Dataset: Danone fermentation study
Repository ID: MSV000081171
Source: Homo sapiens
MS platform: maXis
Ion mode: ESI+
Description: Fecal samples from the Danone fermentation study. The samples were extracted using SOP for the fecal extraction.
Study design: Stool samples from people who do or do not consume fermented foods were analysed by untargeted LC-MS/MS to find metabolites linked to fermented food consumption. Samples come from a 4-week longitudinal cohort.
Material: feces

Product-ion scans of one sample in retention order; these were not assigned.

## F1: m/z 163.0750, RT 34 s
50-100% | 163.0734
15-50% | 120.0818 105.0342
0-15% | 149.0581 147.0347 146.0760 146.0589 140.0225 133.0688 129.0485 118.0666 111.0198 107.0508 91.0497

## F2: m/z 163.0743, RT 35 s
50-100% | 163.0751 105.0344
15-50% | 120.0789
0-15% | 152.0618 146.0590 139.9817 134.0139 128.0877 121.0491 120.1066 118.0565 108.8550 106.0378 97.0259

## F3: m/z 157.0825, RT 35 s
50-100% | 157.0835
0-15% | 153.9604 152.9689 144.0427 139.0750 130.0858 125.0034 113.1159 112.0759 108.0451 106.9911 97.0286 95.0867 82.9894

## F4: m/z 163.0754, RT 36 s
50-100% | 163.0752 105.0338
15-50% | 127.0740 120.0824 85.0308
0-15% | 159.9663 152.0674 146.0983 146.0606 145.0878 91.0534 82.0717 81.0709 77.0391

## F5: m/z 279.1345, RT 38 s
50-100% | 279.1304 136.0757 116.0694
0-15% | 251.0873 222.0720 208.0543 176.0723 147.0438 137.0801 123.0812 118.0814 117.0704 115.0553 95.0828

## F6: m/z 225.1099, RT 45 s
50-100% | 225.1111
0-15% | 208.0601 200.0099 194.1175 191.0631 183.1502 154.0731 130.0839 126.0543 120.0840 117.0674 110.0727 105.0290 101.0626

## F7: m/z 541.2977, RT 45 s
50-100% | 541.2983 337.1012 225.1098
15-50% | 507.5081 443.1666 440.2528 365.1419 343.1909 338.1089 329.1785 294.1540 199.1059 171.1155 147.0772

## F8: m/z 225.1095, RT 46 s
50-100% | 225.1088
15-50% | 189.0753
0-15% | 208.0659 207.1375 207.0710 206.0760 195.1400 193.0469 179.1367 170.0366 160.1129 147.0809 135.0454 97.0709

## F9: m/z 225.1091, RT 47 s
50-100% | 225.1090
0-15% | 208.0961 196.0049 185.9806 184.9624 168.0593 168.0373 150.0754 149.0615 147.0855 143.1059 127.1156 126.0392 111.0789

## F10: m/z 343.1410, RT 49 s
50-100% | 163.0751
15-50% | 164.0778 105.0346
0-15% | 341.1700 341.1279 254.0196 211.1002 210.0804 163.0400 157.0815 156.1720 132.0885 123.0837 83.0616

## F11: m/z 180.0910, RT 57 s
50-100% | 180.0915 171.0863
0-15% | 172.0902 168.0566 164.9915 162.0785 160.0336 144.0616 143.1058 142.0615 127.0480 125.0955 124.0514

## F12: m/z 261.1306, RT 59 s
50-100% | 261.1322 180.0903 171.0864
15-50% | 143.1064
0-15% | 245.0927 244.1162 243.0229 235.0830 217.0726 202.9966 182.0866 179.7926 162.0802 144.0606

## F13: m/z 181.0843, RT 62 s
50-100% | 181.0811
0-15% | 173.0437 171.0870 164.9773 160.0344 159.9677 148.0211 143.1015 141.9574 129.0504 125.9658 125.0421 124.0494 97.9696

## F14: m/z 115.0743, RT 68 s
50-100% | 115.0752
15-50% | 97.0653 90.9474
0-15% | 98.0661

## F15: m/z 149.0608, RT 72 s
50-100% | 149.0593
15-50% | 105.0331
0-15% | 141.9777 139.9989 139.0603 121.0279 104.0097 103.0380 97.0068

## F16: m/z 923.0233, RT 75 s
50-100% | 923.0121 789.9886
15-50% | 677.9761 565.9623 321.9294 247.9336
0-15% | 791.0033 678.9669 657.9761 543.9578 433.9380 319.9311 299.9249 250.9128

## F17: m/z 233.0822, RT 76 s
50-100% | 231.0900 215.0237 163.0323 155.0662
15-50% | 214.1334 207.0402 196.1023 190.1291 171.0932 151.0745 150.0120 146.9704 105.0296 102.0510

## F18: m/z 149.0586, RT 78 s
50-100% | 149.0592
15-50% | 105.0331
0-15% | 131.0857 126.9942 121.1002 115.0163 107.0867 106.0392 87.0449 77.0349

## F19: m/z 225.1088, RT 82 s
50-100% | 225.1082
15-50% | 105.0325
0-15% | 209.1503 206.1404 191.1447 188.0614 184.9828 161.0025 155.0865 149.0975 149.0577 141.9562 130.0266 84.0789

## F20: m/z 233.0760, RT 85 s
50-100% | 233.0798
0-15% | 218.1368 215.0856 197.0079 181.0419 179.0017 172.0954 159.1011 155.0685 153.0911 151.0997 117.0593 105.0331 75.0615

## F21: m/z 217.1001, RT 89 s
50-100% | 183.1010
15-50% | 215.0268 201.1124 197.0116 195.0514 144.0789 105.0342
0-15% | 210.9775 195.0851 185.1208 179.0019 172.0877 145.0871 116.0063

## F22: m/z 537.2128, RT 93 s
50-100% | 337.1054
15-50% | 338.1098
0-15% | 416.2429 225.1113 223.0956 149.0604

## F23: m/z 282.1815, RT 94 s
50-100% | 282.1794
15-50% | 265.2519 265.1601 253.1512
0-15% | 279.1241 254.1568 237.1628 221.0526 210.0491 207.1028 205.0739 179.0872 135.8532 110.0597

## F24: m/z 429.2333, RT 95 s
50-100% | 215.1418
0-15% | 429.2349 427.2509 427.1013 295.0499 285.0035 233.0766 225.1156 224.0375 216.1273 215.1170 187.1110 182.0796 105.0334

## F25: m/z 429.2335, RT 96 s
50-100% | 215.1383
15-50% | 429.2364 215.1052
0-15% | 414.0199 411.2320 331.1439 330.1625 309.0910 285.0751 239.0018 226.1107 217.1256 216.1392 182.0776

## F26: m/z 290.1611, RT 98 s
50-100% | 139.0387
15-50% | 165.0590 123.0451
0-15% | 280.1417 260.0912 255.1250 244.1572 209.1056 208.1797 161.0613 130.0521 128.8661 127.0434 99.0839

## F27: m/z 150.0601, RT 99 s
50-100% | 150.0612
15-50% | 139.0483 109.0675 105.0307
0-15% | 132.0067 131.9280 122.0189 116.9651 98.9998 84.9613

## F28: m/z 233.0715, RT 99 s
50-100% | 218.0672 105.0334
15-50% | 228.8013 217.1394 217.1115 209.0724 203.0780 186.0888 181.0409 179.0078 171.1188 139.0406 117.9556 113.1299

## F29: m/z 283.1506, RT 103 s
50-100% | 283.1495
0-15% | 281.1925 267.1698 265.1412 242.0811 212.0747 197.0341 183.1124 174.1099 165.0968 164.0668 141.0912 91.0543 83.0859

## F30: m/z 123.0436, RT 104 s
50-100% | 123.0437
0-15% | 95.0379

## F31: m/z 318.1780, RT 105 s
50-100% | 150.0629 149.0589
15-50% | 316.1928 277.1300 212.1406 133.0648
0-15% | 287.9989 203.1305 201.0914 197.1349 182.0918 145.0835 130.0477 105.0460

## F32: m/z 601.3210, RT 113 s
50-100% | 601.3193 302.1379
15-50% | 389.1724 213.1626 205.0804 185.1634 169.0961
0-15% | 599.5507 397.2417 371.1546 303.1412 264.1895 258.1073 157.0944

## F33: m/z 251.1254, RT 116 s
50-100% | 251.1257
0-15% | 206.1171 202.0661 195.0881 195.0474 194.0670 193.0686 166.0743 156.0721 137.0400 132.0791 125.0973 125.0594 86.0984

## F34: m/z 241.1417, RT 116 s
50-100% | 241.1420
0-15% | 223.1496 223.0976 212.1156 207.1413 195.0479 181.0551 179.0018 168.0602 163.1077 139.1151 125.0595 122.1021 84.0833

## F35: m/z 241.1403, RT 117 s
50-100% | 241.1407
15-50% | 163.0759 105.0357
0-15% | 236.0518 231.0633 227.0462 205.0394 179.0016 147.0798 146.9994 127.0960 123.0468 107.0912 89.9312

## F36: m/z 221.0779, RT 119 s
50-100% | 221.0793
0-15% | 205.0473 203.0922 187.0401 178.1203 177.0862 162.1040 151.0745 150.0221 136.1099 121.1020 120.0821 95.0866 75.0436

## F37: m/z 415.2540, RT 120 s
50-100% | 203.1038
15-50% | 415.2494 300.1913 213.1606 185.1640
0-15% | 397.2459 283.0280 227.0907 203.0735 185.0926 157.0886 129.1086 116.0700 86.0946

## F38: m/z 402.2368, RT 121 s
50-100% | 271.1390 231.1699 172.0718
15-50% | 402.2338 384.2122 272.1470 244.1475 243.1440 226.1170 169.0991 155.0452 144.0779 127.0516
0-15% | 173.0754

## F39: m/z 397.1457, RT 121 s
50-100% | 397.1473
15-50% | 337.1071 235.0888 209.0778 167.0724
0-15% | 395.1973 395.1624 352.0601 313.6945 256.7296 243.0840 217.0715 213.1155 147.0613

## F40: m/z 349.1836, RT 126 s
50-100% | 349.1832
0-15% | 347.1873 333.1057 329.1988 299.0273 235.1070 211.0751 207.1109 205.1017 188.0699 185.0794 181.0623 120.0817 116.0700

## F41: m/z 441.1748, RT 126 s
50-100% | 441.1705
0-15% | 439.2072 439.1254 438.2440 337.0954 292.0415 251.1280 241.1434 241.0781 239.0682 217.0450 209.0259 191.0211 149.0519

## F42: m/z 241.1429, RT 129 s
50-100% | 241.1394
0-15% | 231.7657 227.0611 223.1096 212.9861 207.1311 181.0858 178.9514 159.1006 154.9440 149.0952 142.0830 114.0913 107.0042

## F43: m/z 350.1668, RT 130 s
50-100% | 207.1124 120.0815 116.0720
15-50% | 348.2275 304.1210 287.0986 236.1135 235.1034 211.1103 162.0905 117.0721
0-15% | 317.1457 243.0706 105.0214

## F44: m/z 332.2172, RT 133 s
50-100% | 149.0595
15-50% | 201.1228
0-15% | 332.2134 314.2057 233.1479 173.1303 150.0623 132.1037 105.0335

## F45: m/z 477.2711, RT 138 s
50-100% | 362.2069 279.1339 199.1451 136.0766
15-50% | 477.2728 171.1482 116.0712
0-15% | 475.3069 475.2504 363.2211 317.1805 280.1400 262.1083 235.1469

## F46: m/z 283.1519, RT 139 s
50-100% | 283.1521
0-15% | 281.1432 266.1403 265.1441 246.1629 240.1643 219.1314 217.1451 196.0761 179.0991 172.0612 157.0640 143.1041 114.0653

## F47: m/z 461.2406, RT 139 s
50-100% | 213.1205
15-50% | 461.2406 277.1021 181.0511
0-15% | 425.1653 415.6736 410.0594 387.0820 311.0872 297.1194 232.1202 226.1115 181.1015 136.0735

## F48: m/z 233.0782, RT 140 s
50-100% | 233.0786
0-15% | 224.0943 218.0898 210.1089 209.0476 200.0996 155.0976 147.0997 137.0948 117.0580 111.1095 97.0278 91.0517 79.0637

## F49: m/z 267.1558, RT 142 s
50-100% | 267.1556
0-15% | 250.8220 250.1492 250.1125 249.1436 249.1110 238.0446 196.0396 191.1076 173.0698 137.1046 128.0634 103.0707 84.9604

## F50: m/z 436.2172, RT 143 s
50-100% | 303.0848
15-50% | 418.1455 277.1247 249.1240 208.0959 151.0411 120.0811
0-15% | 360.1534 302.9967 235.0882 227.1156 220.1156 193.0600 173.0738

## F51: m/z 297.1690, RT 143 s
50-100% | 297.1718
15-50% | 281.1815 167.0694 166.0587 123.0552
0-15% | 295.1532 286.0651 279.0922 253.1099 233.1680 194.1208 191.1070 189.0875 175.1141

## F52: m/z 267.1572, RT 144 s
50-100% | 267.1560
0-15% | 263.7689 259.1069 231.0975 223.1125 214.0416 209.1070 205.1217 194.1215 177.0580 162.0996 161.1265 129.0404 125.0574

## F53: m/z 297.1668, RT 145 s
50-100% | 297.1660
0-15% | 295.1496 295.1215 281.1495 279.2013 279.1709 263.1691 223.0941 185.1233 175.0778 163.0860 148.0944 123.0427 115.9450

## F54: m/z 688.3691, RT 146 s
50-100% | 688.3691 440.2516
15-50% | 441.2549 343.1923 294.1806 197.1246
0-15% | 683.3460 442.2629 422.2397 356.0919 181.0485 147.0775 126.0546 115.0728

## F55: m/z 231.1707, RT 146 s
50-100% | 231.1744 86.0960
15-50% | 219.0489 214.1810 213.0820 185.1175 132.1009 83.0885
0-15% | 218.0619 197.1193 179.0831 168.0565 113.0977 87.1021

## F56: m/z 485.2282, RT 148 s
50-100% | 423.2271
15-50% | 485.2325 467.2178 295.1554 239.1263 181.1102 180.1017
0-15% | 468.2196 424.2371 408.2039 350.1994 294.1469 267.1563 238.1238

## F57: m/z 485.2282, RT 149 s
50-100% | 423.2292
15-50% | 485.2352 483.2578 468.2229 467.2178 439.2248 424.2393 363.2044 319.1076 295.1596
0-15% | 408.1992 316.1837 231.0555 157.0848

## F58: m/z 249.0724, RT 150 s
50-100% | 249.0707
0-15% | 242.0972 225.1125 225.0431 207.0965 192.0952 185.1237 168.0900 166.0492 127.1116 121.1005 121.0864 116.0700 99.0854

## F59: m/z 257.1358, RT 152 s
50-100% | 257.1358
0-15% | 242.1673 242.0751 241.1422 211.1337 200.0185 193.1344 192.1017 163.0637 153.0923 138.0861 123.0812 117.0892 93.0692

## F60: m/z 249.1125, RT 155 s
50-100% | 249.1099
15-50% | 239.1241 204.0783 187.0804 157.0647 131.0887
0-15% | 231.1312 219.1371 219.0961 193.1037 183.0782 166.0852 161.0575 159.0605

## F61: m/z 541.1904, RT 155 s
50-100% | 541.1872
15-50% | 337.1073
0-15% | 539.2372 507.4980 382.1358 379.1824 365.1355 338.1091 329.0828 322.9817 299.1150 283.1505 251.0863 181.0519

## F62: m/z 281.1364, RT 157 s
50-100% | 281.1359
0-15% | 265.1450 245.0871 185.0538 165.0934 165.0457 151.1138 139.0368 123.0792 121.0264 118.9979 110.0912 83.0872 81.0537

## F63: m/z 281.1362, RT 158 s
50-100% | 281.1349
0-15% | 265.1443 264.1671 263.1677 248.0286 232.0682 210.0966 210.0414 193.0842 165.0845 139.0397 127.1143 110.0738 83.0866

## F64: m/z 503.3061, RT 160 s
50-100% | 503.3105 133.0855 89.0593
15-50% | 415.2595 361.1011 343.1056 337.1073 280.1374 267.1550 265.1399 233.0813 177.1105
0-15% | 295.1517 265.1031

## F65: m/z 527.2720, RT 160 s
50-100% | 525.2885
15-50% | 187.1080
0-15% | 525.2252 237.1227 181.0490

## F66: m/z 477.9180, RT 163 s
50-100% | 120.0808
15-50% | 471.9104 470.7390 393.2267 280.1420 267.1547 265.1360 248.1360 227.1150 181.0508 169.0932 110.0704
0-15% | 472.2516 233.0760

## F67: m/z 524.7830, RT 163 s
50-100% | 524.7847 425.7229 283.1513 265.1390 199.1418 136.0751
15-50% | 509.2462 506.2919 426.2154 404.2250 365.1178 344.1725 267.1531 171.1499

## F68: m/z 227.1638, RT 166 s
50-100% | 227.1656 209.1537 127.1122 109.1011
15-50% | 191.1435 151.1111 149.1314 123.0802
0-15% | 210.1590 169.1196 139.1100 133.0995 110.1039 99.0444

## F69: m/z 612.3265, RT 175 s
50-100% | 286.1759
15-50% | 612.3255 603.3179 553.7983 393.2242 280.1400 267.1581 169.0954 120.0802
0-15% | 610.3344 609.3301 470.2438 281.1497 181.0461

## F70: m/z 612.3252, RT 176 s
50-100% | 612.3236 286.1746 280.1418
15-50% | 554.2791 393.2243 387.2312 337.0998 287.1802 281.1460 268.1608 267.1587 262.1362 169.0980 141.0991

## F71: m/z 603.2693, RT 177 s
50-100% | 415.1639
15-50% | 416.1676 263.0807 245.0699
0-15% | 433.1778 417.1677 281.0915 264.0825 227.0594 209.0485

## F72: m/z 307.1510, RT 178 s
50-100% | 307.1494
15-50% | 291.1743
0-15% | 305.1350 289.1453 283.0194 279.1524 261.1332 245.0720 222.8260 165.0836 137.0503 131.0487 126.0913 121.0644

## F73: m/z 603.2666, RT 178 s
50-100% | 415.1659
15-50% | 601.2098 416.1712 365.1342 337.1040 263.0790 145.0856
0-15% | 600.3112 366.1441 305.1329 267.0857 265.1030 245.0708 227.0518

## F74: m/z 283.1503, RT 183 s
50-100% | 283.1508
15-50% | 252.1701
0-15% | 281.1572 267.1579 266.1941 234.1598 206.1630 187.1138 147.0846 135.1154 134.0699 133.0647 114.0685 107.0521

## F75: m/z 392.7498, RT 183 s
50-100% | 177.1146 133.0846 89.0595
15-50% | 384.2378 265.1576 262.1606 243.1535 221.1389 199.1246 155.0992 144.0751
0-15% | 391.2085 374.2721 232.1305

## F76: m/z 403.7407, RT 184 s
50-100% | 395.2222 232.1308 210.1159 188.1035 177.1142 133.0853 89.0595
15-50% | 395.7308 384.7331 384.2335 381.2020 243.1503 199.1263 166.0949

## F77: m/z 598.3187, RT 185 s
50-100% | 598.3170 499.2519 199.1453
15-50% | 499.7465 418.2159 417.7136 362.2067 283.1516 256.1422 171.1486 159.0889 136.0764
0-15% | 284.1393 200.1479

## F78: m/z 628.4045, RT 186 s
50-100% | 628.4023
15-50% | 625.3329 497.3098 131.1328
0-15% | 353.2189 313.1403 311.2273 311.1607 285.1562 284.2002 243.1441 227.1738 199.1816 172.0666

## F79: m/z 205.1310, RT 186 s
50-100% | 205.1325
0-15% | 196.1321 178.1236 176.0921 165.1192 163.0623 163.0252 148.0750 144.0919 135.0721 126.0965 112.9895 105.0336 81.0706

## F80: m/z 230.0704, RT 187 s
50-100% | 230.0705 105.0334
15-50% | 215.0227 197.0117 150.0631 149.0596
0-15% | 225.0660 212.1009 207.0540 181.0389 179.0018 163.0267 160.9922 106.0360

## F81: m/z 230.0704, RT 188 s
50-100% | 230.0706 105.0331
15-50% | 215.0234 197.0121 150.0632 149.0592
0-15% | 225.0644 212.1004 207.0553 181.0387 179.0022 163.0294 160.9907 106.0366

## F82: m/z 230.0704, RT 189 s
50-100% | 230.0699 105.0333
15-50% | 215.0229 197.0135 150.0632 149.0614 106.0374
0-15% | 225.0636 212.1014 181.0403 179.0019 163.0267 160.9932 151.0667

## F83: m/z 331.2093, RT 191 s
50-100% | 331.2082 149.0597
0-15% | 329.1988 230.0726 150.0622 105.0332

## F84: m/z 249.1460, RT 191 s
50-100% | 249.1445
0-15% | 239.9664 236.0750 230.0499 227.0899 209.0167 204.1294 179.0186 177.0787 152.0319 151.0848 131.0860 109.0687 108.0635

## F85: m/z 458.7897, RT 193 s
50-100% | 251.1633 89.0588
15-50% | 233.0778 177.1088 133.0860
0-15% | 457.1634 252.1635 247.0561 243.1496 221.1343 188.1019 150.0600 124.0787 102.0676

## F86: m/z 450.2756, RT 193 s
50-100% | 177.1125 133.0858 89.0586
15-50% | 287.1838 229.0495 221.1281 199.1243 164.1036 155.1052 124.0795 102.0675 80.0546
0-15% | 335.2234 133.0572

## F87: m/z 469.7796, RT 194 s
50-100% | 468.2747 467.2542 467.2213 458.7871 261.1112 177.1139 133.0842 89.0589
15-50% | 461.7737 461.2599 450.2784 276.1512 232.1325 188.1024

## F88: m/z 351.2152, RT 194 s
50-100% | 351.2123
0-15% | 349.2014 349.1605 335.2288 333.2128 333.1636 237.1214 235.0954 191.1239 185.1324 151.0949 146.0622 145.0669 83.0500

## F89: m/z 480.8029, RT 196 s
50-100% | 177.1104 133.0877 89.0605
15-50% | 479.2634 479.1752 285.0649 243.1494 232.1303 221.1344 199.1268 166.0912 149.0566 144.0775 124.0816

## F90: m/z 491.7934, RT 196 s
50-100% | 483.2789 210.1120 177.1093 144.0766 133.0879 89.0588
15-50% | 489.2912 483.7827 480.7973 281.1694 257.0998 243.1549 239.1525 166.0907

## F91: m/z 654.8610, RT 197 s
50-100% | 654.8559 337.1055 213.1600
15-50% | 338.1089 312.2302 256.1473 185.1641
0-15% | 548.7778 475.2954 447.2931 417.7152 339.1141 214.1629 213.1278
